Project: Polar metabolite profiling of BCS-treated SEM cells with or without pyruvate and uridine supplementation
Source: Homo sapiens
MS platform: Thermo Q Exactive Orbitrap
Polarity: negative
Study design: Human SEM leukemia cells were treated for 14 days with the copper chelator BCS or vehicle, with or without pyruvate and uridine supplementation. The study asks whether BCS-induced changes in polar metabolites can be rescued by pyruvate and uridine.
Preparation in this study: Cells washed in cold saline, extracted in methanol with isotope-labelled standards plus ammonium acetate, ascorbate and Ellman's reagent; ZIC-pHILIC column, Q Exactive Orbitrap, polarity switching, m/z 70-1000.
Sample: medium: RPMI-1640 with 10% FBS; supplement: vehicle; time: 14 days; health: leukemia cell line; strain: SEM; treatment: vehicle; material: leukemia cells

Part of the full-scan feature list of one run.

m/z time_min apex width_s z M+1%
155.071 9.83 6.3e4 13 - -
160.061 9.83 5.7e4 7 - -
242.080 9.85 2.8e5 13 1 12
134.047 9.86 2.5e5 13 - -
228.064 9.86 2.0e5 7 - -
197.977 9.86 1.9e5 16 - -
392.095 9.86 1.2e5 22 - -
749.184 9.86 9.5e4 15 - -
427.125 9.86 7.6e4 9 - -
152.035 9.86 6.6e4 12 - -
171.103 9.88 2.4e5 504 - -
197.979 9.88 1.4e5 9 - -
568.130 9.88 9.5e4 24 1 16
184.038 9.88 7.9e4 10 - -
100.987 9.88 6.8e4 6 - -
869.191 9.88 6.3e4 6 - -
197.974 9.88 6.2e4 7 - -
351.057 9.90 2.0e5 3 - -
550.116 9.90 2.0e5 15 - -
127.999 9.91 2.8e5 34 - -
334.125 9.91 6.7e4 10 - -
374.086 9.93 2.8e5 21 - -
143.108 9.93 8.4e5 87 - -
686.125 9.93 6.7e5 10 1 30
300.049 9.93 2.1e5 9 - -
191.010 9.93 1.3e5 10 - -
229.958 9.93 1.0e5 23 - -
153.990 9.93 9.9e4 15 - -
185.118 9.93 9.1e4 34 - -
113.061 9.93 8.0e4 16 - -
267.072 9.93 7.8e4 7 - -
138.014 9.93 7.2e4 15 - -
226.083 9.93 7.1e4 7 - -
177.092 9.93 7.1e4 13 - -
141.092 9.93 6.9e4 28 - -
319.039 9.93 6.9e4 10 - -
365.084 9.93 6.1e4 15 - -
307.064 9.95 1.2e6 10 1 9
525.036 9.95 2.1e5 13 - -
89.024 9.96 1.0e6 50 - -
157.087 9.96 2.0e5 172 - -
197.057 9.96 1.3e5 12 - -
689.128 9.96 1.2e5 10 1 26
249.061 9.96 7.2e4 13 - -
197.912 9.96 6.5e4 12 - -
546.099 9.98 6.2e4 12 - -
675.073 9.98 2.1e5 7 1 21
473.080 9.98 1.6e5 13 - -
412.064 9.98 8.8e4 6 - -
526.038 9.98 7.4e4 10 1 31
286.050 9.98 7.3e4 9 - -
354.073 9.98 6.7e4 7 - -
502.992 10.00 8.1e4 10 - -
251.023 10.01 2.3e5 10 2 36
147.023 10.01 1.5e5 9 - -
98.025 10.01 1.5e5 86 - -
193.035 10.01 1.3e5 13 - -
156.001 10.01 7.8e4 7 - -
175.087 10.01 7.2e4 6 - -
96.009 10.01 6.5e4 40 - -
378.085 10.01 6.0e4 10 - -
459.066 10.01 6.0e4 10 - -
363.033 10.03 9.0e5 9 1 10
277.144 10.03 1.5e5 49 - -
205.160 10.03 1.3e5 158 - -
489.074 10.03 8.8e4 12 - -
191.091 10.03 7.6e4 6 - -
236.036 10.03 6.1e4 12 - -
75.009 10.06 1.1e6 6 - -
71.014 10.06 6.9e5 12 - -
381.044 10.06 6.2e5 9 1 10
218.030 10.06 6.0e5 24 - -
602.134 10.06 1.0e5 16 - -
366.970 10.06 9.0e4 4 - -
135.971 10.06 7.8e4 12 - -
224.028 10.06 7.1e4 3 - -
208.018 10.06 6.2e4 10 - -
100.987 10.06 6.2e4 7 - -
475.066 10.08 4.2e5 15 1 23
275.040 10.08 5.8e4 16 - -
164.056 10.08 6.0e5 21 - -
431.076 10.08 5.3e5 16 1 19
584.124 10.08 2.5e5 16 1 19
191.010 10.08 2.3e5 12 - -
185.112 10.08 1.1e5 33 - -
199.097 10.08 1.1e5 16 - -
99.045 10.08 8.2e4 13 - -
163.113 10.08 6.1e4 10 - -
384.050 10.10 4.7e5 18 1 22
566.114 10.10 2.1e5 21 1 27
403.062 10.10 2.0e5 19 1 22
112.012 10.11 2.4e5 24 - -
361.039 10.11 1.6e5 15 - -
339.057 10.11 1.3e5 12 1 12
147.038 10.11 1.0e5 12 - -
146.025 10.11 9.4e4 37 - -
412.049 10.11 8.4e4 18 - -
299.038 10.11 7.9e4 12 - -
131.071 10.11 7.8e4 48 - -
259.022 10.11 6.8e4 9 - -
399.980 10.11 5.8e4 9 - -
393.048 10.13 1.3e6 3 1 14
375.037 10.13 1.3e6 3 1 14
83.014 10.13 1.2e6 15 1 6
71.014 10.13 7.3e5 10 - -
257.981 10.13 6.2e5 3 1 8
423.039 10.13 4.2e5 18 - -
364.991 10.13 4.2e5 3 - -
130.998 10.13 3.9e5 24 - -
392.051 10.13 3.8e5 6 - -
441.049 10.13 3.7e5 17 1 14
374.041 10.13 3.4e5 3 - -
152.980 10.13 2.6e5 24 - -
343.029 10.13 2.0e5 17 1 19
175.086 10.13 1.9e5 4 - -
185.082 10.13 1.4e5 166 - -
193.008 10.13 1.1e5 48 - -
441.068 10.13 1.1e5 16 - -
245.039 10.13 9.5e4 4 - -
413.066 10.13 9.4e4 17 - -
586.992 10.13 9.3e4 4 - -
177.004 10.13 9.2e4 13 - -
397.964 10.13 8.7e4 3 - -
174.963 10.13 7.9e4 10 - -
372.066 10.13 6.6e4 15 - -
350.975 10.13 6.4e4 12 - -
585.076 10.13 6.0e4 4 - -
407.061 10.13 6.0e4 6 - -
406.992 10.13 5.7e4 3 - -
505.061 10.15 1.0e5 6 - -
408.987 10.15 5.8e4 18 - -
390.036 10.16 1.1e6 16 - -
425.003 10.16 5.7e5 16 - -
520.990 10.16 2.5e5 12 1 21
95.980 10.16 2.0e5 165 - -
461.023 10.16 1.7e5 17 1 30
102.028 10.16 1.6e5 12 - -
183.971 10.16 1.4e5 21 - -
539.000 10.16 1.2e5 12 - -
78.959 10.16 1.1e5 10 - -
640.030 10.16 8.7e4 12 - -
100.987 10.16 8.3e4 6 - -
216.020 10.16 7.9e4 19 - -
487.020 10.16 7.8e4 18 - -
189.052 10.16 7.0e4 9 - -
447.993 10.16 6.8e4 13 - -
250.986 10.16 6.7e4 7 - -
89.013 10.16 6.6e4 12 - -
241.144 10.16 5.8e4 4 - -
617.032 10.17 1.5e5 10 1 19
443.013 10.18 6.3e5 16 1 15
365.053 10.18 5.0e5 9 1 17
347.043 10.18 4.4e5 8 1 13
502.980 10.18 2.7e5 10 - -
166.044 10.18 2.0e5 28 - -
364.056 10.18 1.5e5 7 - -
208.046 10.18 1.4e5 24 - -
601.071 10.18 1.2e5 6 - -
209.040 10.18 1.1e5 7 - -
505.030 10.18 1.0e5 12 - -
599.018 10.18 1.0e5 13 1 37
227.961 10.18 9.5e4 21 - -
86.033 10.18 9.5e4 21 - -
423.058 10.18 8.0e4 21 - -
425.071 10.18 7.3e4 6 - -
323.028 10.18 6.9e4 9 - -
619.083 10.18 6.7e4 9 - -
466.001 10.18 6.0e4 10 - -
217.016 10.21 3.2e5 24 - -
405.029 10.21 2.2e5 22 - -
281.028 10.21 1.6e5 19 - -
346.056 10.21 1.2e5 11 - -
167.004 10.21 1.1e5 41 - -
146.983 10.21 8.3e4 9 - -
398.057 10.21 7.1e4 28 - -
635.044 10.22 7.0e4 13 1 29
409.099 10.22 6.8e4 19 - -
257.981 10.23 5.1e5 4 - -
197.977 10.23 1.6e5 12 - -
628.058 10.23 1.4e5 14 - -
395.026 10.23 1.3e5 21 - -
361.018 10.23 1.2e5 8 - -
381.542 10.23 1.1e5 9 - -
259.984 10.23 1.1e5 4 - -
169.087 10.23 1.1e5 163 - -
134.047 10.23 8.4e4 15 - -
213.001 10.23 7.1e4 20 - -
383.064 10.23 6.8e4 9 - -
346.046 10.23 6.8e4 10 - -
313.004 10.23 6.8e4 14 - -
174.017 10.23 6.5e4 14 - -
235.027 10.23 6.0e4 8 - -
302.533 10.26 6.2e5 11 2 23
481.039 10.26 1.8e5 10 2 45
294.993 10.26 1.5e5 20 - -
820.086 10.26 1.3e5 11 - -
504.009 10.26 1.0e5 12 - -
137.024 10.26 9.5e4 124 - -
368.008 10.26 7.5e4 14 - -
116.080 10.26 6.8e4 46 - -
